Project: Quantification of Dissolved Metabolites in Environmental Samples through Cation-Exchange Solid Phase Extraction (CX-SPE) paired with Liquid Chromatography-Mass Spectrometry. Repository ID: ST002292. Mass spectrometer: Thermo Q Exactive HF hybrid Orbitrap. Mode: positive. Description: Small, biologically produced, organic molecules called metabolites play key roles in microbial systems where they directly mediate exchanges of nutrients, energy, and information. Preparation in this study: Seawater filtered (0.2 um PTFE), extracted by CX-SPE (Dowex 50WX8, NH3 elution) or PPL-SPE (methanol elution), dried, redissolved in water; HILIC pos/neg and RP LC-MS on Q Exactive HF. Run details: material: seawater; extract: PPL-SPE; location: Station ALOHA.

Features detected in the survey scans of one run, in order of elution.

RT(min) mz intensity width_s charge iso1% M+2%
2.24 271.129 1.2e5 5 - - -
2.24 316.139 1.2e5 6 - - -
2.24 384.165 1.2e5 9 - - -
2.24 304.139 1.2e5 4 - - -
2.24 374.181 1.2e5 7 - - -
2.24 140.034 1.2e5 4 - - -
2.24 178.086 1.2e5 11 - - -
2.24 158.081 1.2e5 8 - - -
2.24 214.107 1.2e5 5 - - -
2.24 231.123 1.2e5 4 - - -
2.24 318.155 1.2e5 6 - - -
2.24 280.176 1.1e5 6 - - -
2.24 230.139 1.1e5 13 - - -
2.24 318.191 1.1e5 5 - - -
2.24 219.123 1.1e5 5 - - -
2.24 256.155 1.1e5 6 - - -
2.24 338.160 1.1e5 8 - - -
2.24 360.166 1.0e5 7 - - -
2.24 428.192 1.0e5 10 - - -
2.24 346.150 1.0e5 5 - - -
2.24 275.139 1.0e5 12 - - -
2.24 397.197 1.0e5 8 - - -
2.24 270.134 1.0e5 8 - - -
2.24 254.139 9.9e4 8 - - -
2.24 170.081 9.9e4 7 - - -
2.24 292.175 9.9e4 10 - - -
2.24 185.081 9.9e4 8 - - -
2.24 388.197 9.9e4 34 - - -
2.24 358.150 9.8e4 4 - - -
2.24 99.045 9.7e4 11 - - -
2.24 337.139 9.7e4 9 - - -
2.24 148.087 9.7e4 16 - - -
2.24 250.107 9.7e4 6 - - -
2.24 200.092 9.6e4 17 - - -
2.24 155.082 9.6e4 8 - - -
2.24 111.081 9.5e4 4 - - -
2.24 248.149 9.5e4 6 - - -
2.24 199.097 9.4e4 7 - - -
2.24 414.176 9.3e4 11 - - -
2.24 411.213 9.0e4 10 - - -
